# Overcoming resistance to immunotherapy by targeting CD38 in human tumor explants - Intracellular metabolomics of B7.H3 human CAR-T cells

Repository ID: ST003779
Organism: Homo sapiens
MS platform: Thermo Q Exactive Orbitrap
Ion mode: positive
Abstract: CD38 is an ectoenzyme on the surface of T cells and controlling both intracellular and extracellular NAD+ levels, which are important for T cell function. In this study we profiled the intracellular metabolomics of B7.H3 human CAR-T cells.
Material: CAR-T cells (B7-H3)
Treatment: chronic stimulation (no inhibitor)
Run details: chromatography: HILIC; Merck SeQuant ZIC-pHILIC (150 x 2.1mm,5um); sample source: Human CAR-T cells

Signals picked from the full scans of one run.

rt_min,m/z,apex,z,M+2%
0.08,155.093,7.0e5,-,-
0.08,87.092,6.9e5,-,-
0.08,117.066,5.8e5,-,-
0.08,130.098,3.3e5,-,-
0.08,99.092,2.8e5,-,-
0.12,103.087,1.3e6,-,-
0.12,126.103,1.3e6,-,-
0.12,119.082,7.1e5,-,-
0.12,128.118,7.0e5,-,-
0.12,153.114,5.3e5,-,-
0.24,103.087,1.0e6,-,-
0.24,119.082,5.2e5,-,-
0.24,128.118,3.7e5,-,-
0.32,247.130,2.3e5,-,-
0.40,85.076,2.0e6,-,-
0.40,103.087,9.5e5,-,-
0.40,156.077,7.7e5,-,-
0.40,220.119,5.6e5,-,-
0.40,169.109,4.8e5,-,-
0.40,194.104,4.5e5,-,-
0.40,197.104,4.5e5,-,-
0.40,209.104,3.7e5,-,-
0.40,195.124,2.9e5,-,-
0.40,236.114,2.9e5,-,-
0.40,183.124,2.7e5,-,-
0.40,211.119,2.6e5,-,-
0.48,217.120,3.3e5,-,-
0.58,103.087,4.1e5,-,-
0.58,89.071,3.0e5,-,-
0.68,234.135,2.7e5,-,-
0.68,222.135,2.4e5,-,-
0.76,85.076,1.1e6,-,-
0.78,141.077,4.5e5,-,-
0.78,208.120,3.9e5,-,-
1.02,179.093,1.2e6,1,-
1.02,193.109,8.8e5,-,-
1.02,170.093,7.4e5,-,-
1.02,181.109,7.0e5,-,-
1.02,220.119,7.0e5,-,-
1.02,169.109,6.3e5,-,-
1.02,164.082,6.1e5,-,-
1.02,178.109,5.5e5,-,-
1.02,153.077,5.4e5,-,-
1.02,206.104,5.4e5,-,-
1.02,194.104,5.4e5,-,-
1.02,211.181,4.9e5,-,-
1.02,195.088,4.7e5,-,-
1.02,218.104,4.7e5,-,-
1.02,182.093,4.3e5,-,-
1.02,217.120,4.1e5,-,-
1.02,204.125,4.0e5,-,-
1.02,189.114,3.5e5,-,-
1.02,187.098,3.5e5,-,-
1.02,259.130,3.5e5,-,-
1.02,195.124,3.4e5,-,-
1.02,236.114,3.3e5,-,-
1.02,214.109,2.9e5,-,-
1.02,244.119,2.8e5,-,-
1.02,245.115,2.8e5,-,-
1.02,250.130,2.6e5,-,-
1.02,243.135,2.6e5,-,-
1.02,233.115,2.5e5,-,-
1.02,261.146,2.4e5,-,-
1.02,194.093,2.4e5,-,-
1.02,192.088,2.4e5,-,-
1.08,103.087,1.2e6,-,-
1.08,153.114,3.8e5,-,-
1.10,97.076,1.8e6,1,10
1.10,101.071,1.8e6,-,-
1.10,145.097,7.5e5,-,-
1.10,117.066,6.5e5,-,-
1.10,141.077,5.9e5,-,-
1.10,115.087,5.8e5,-,-
1.10,102.066,4.5e5,-,-
1.10,131.082,4.4e5,-,-
1.10,89.071,3.9e5,-,-
1.10,130.098,3.6e5,-,-
1.10,116.082,3.1e5,-,-
1.10,99.092,2.6e5,-,-
1.10,156.113,2.6e5,-,-
1.16,126.103,1.1e6,-,-
1.16,87.092,7.4e5,-,-
1.16,128.118,5.4e5,-,-
1.24,85.076,1.2e6,-,-
1.24,229.120,2.8e5,-,-
1.26,137.082,1.8e6,1,-
1.26,154.098,1.2e6,1,-
1.26,167.093,8.1e5,-,-
1.26,123.067,7.4e5,-,-
1.26,155.093,7.3e5,-,-
1.26,139.098,6.1e5,-,-
1.26,114.066,5.5e5,-,-
1.26,144.113,5.3e5,-,-
1.26,205.109,5.3e5,-,-
1.26,208.120,4.7e5,-,-
1.26,232.119,4.7e5,-,-
1.26,209.104,4.3e5,-,-
1.26,178.098,3.9e5,-,-
1.26,183.124,3.3e5,-,-
1.26,216.124,3.2e5,-,-
1.26,211.119,2.9e5,-,-
1.26,192.125,2.8e5,-,-
1.26,158.093,2.4e5,-,-
1.26,219.124,2.4e5,-,-
1.26,113.090,2.4e5,-,-
1.26,247.130,2.4e5,-,-
1.28,177.114,6.1e5,-,-
1.28,197.104,4.4e5,-,-
1.28,184.108,4.2e5,-,-
1.28,124.051,3.7e5,-,-
1.28,223.119,3.3e5,-,-
1.28,234.135,3.2e5,-,-
1.28,183.088,3.0e5,-,-
1.28,137.071,2.9e5,-,-
1.28,246.135,2.8e5,-,-
1.28,196.108,2.5e5,-,-
1.28,222.135,2.4e5,-,-
1.28,154.061,2.3e5,-,-
1.32,173.082,3.5e5,-,-
1.47,85.076,1.5e6,-,-
1.47,103.087,6.2e5,-,-
1.57,629.550,3.5e5,-,-
1.59,904.591,1.7e6,1,-
1.59,906.605,7.9e5,1,-
1.59,627.535,7.2e5,1,-
1.59,777.232,6.8e5,-,-
1.59,838.560,5.9e5,1,-
1.59,880.590,5.6e5,1,-
1.59,638.337,5.2e5,-,-
1.59,788.548,4.6e5,-,-
1.59,858.600,4.5e5,-,-
1.59,812.546,4.3e5,1,-
1.59,836.546,4.3e5,1,-
1.59,603.536,4.0e5,-,-
1.59,637.305,3.9e5,1,-
1.59,702.540,3.8e5,-,-
1.59,887.564,3.6e5,-,-
1.59,625.519,3.3e5,-,-
1.59,538.520,2.9e5,-,-
1.59,924.270,2.8e5,-,-
1.59,878.572,2.8e5,-,-
1.59,621.310,2.3e5,-,-
1.61,748.527,2.2e6,1,-
1.61,654.332,2.1e6,1,-
1.61,752.558,1.9e6,1,-
1.61,816.588,1.2e6,-,-
1.61,774.544,1.2e6,1,-
1.61,702.214,1.0e6,-,-
1.61,780.589,7.8e5,1,-
1.61,902.576,7.7e5,1,-
1.61,703.214,7.7e5,1,25
1.61,726.539,6.9e5,1,-
1.61,850.251,5.2e5,1,67
1.61,796.583,4.7e5,-,-
1.61,738.543,4.6e5,1,-
1.61,830.568,4.6e5,1,-
1.61,798.599,4.3e5,1,-
1.61,804.553,4.1e5,1,-
1.61,797.587,4.0e5,-,-
1.61,458.323,4.0e5,-,-
1.61,814.563,3.9e5,1,-
1.61,782.604,3.7e5,-,-
1.61,840.644,3.6e5,-,-
1.61,823.640,3.5e5,-,-
1.61,764.520,3.1e5,-,-
1.61,857.587,3.1e5,-,-
1.61,885.548,3.0e5,1,-
1.61,930.606,2.7e5,-,-
1.61,864.645,2.6e5,-,-
1.61,806.605,2.5e5,-,-
1.61,644.561,2.4e5,-,-
1.61,740.523,2.3e5,-,-
1.63,820.621,2.1e6,1,-
1.63,554.176,1.0e6,1,28
1.63,776.232,7.5e5,3,-
1.63,854.581,5.6e5,1,85
1.63,794.569,5.4e5,1,-
1.63,779.577,4.4e5,-,-
1.63,560.381,2.6e5,-,-
1.63,341.305,2.3e5,-,-
1.63,546.374,2.3e5,-,-
1.65,338.342,1.7e6,1,-
1.65,780.553,1.7e6,1,-
1.65,766.535,1.6e6,1,-
1.65,772.584,1.4e6,1,-
1.65,371.101,1.3e6,1,17
1.65,764.558,1.2e6,1,-
1.65,389.112,1.2e6,1,-
1.65,742.575,1.0e6,1,-
1.65,706.538,6.3e5,1,-
1.65,84.509,5.9e5,-,-
1.65,502.349,5.3e5,-,-
1.65,663.455,5.2e5,1,-
1.65,480.158,4.8e5,-,-
1.65,778.231,4.2e5,3,-
1.65,728.558,4.2e5,-,-
1.65,822.600,4.1e5,1,-
1.65,824.616,3.9e5,-,-
1.65,445.120,3.8e5,-,-
1.65,480.335,3.6e5,2,-
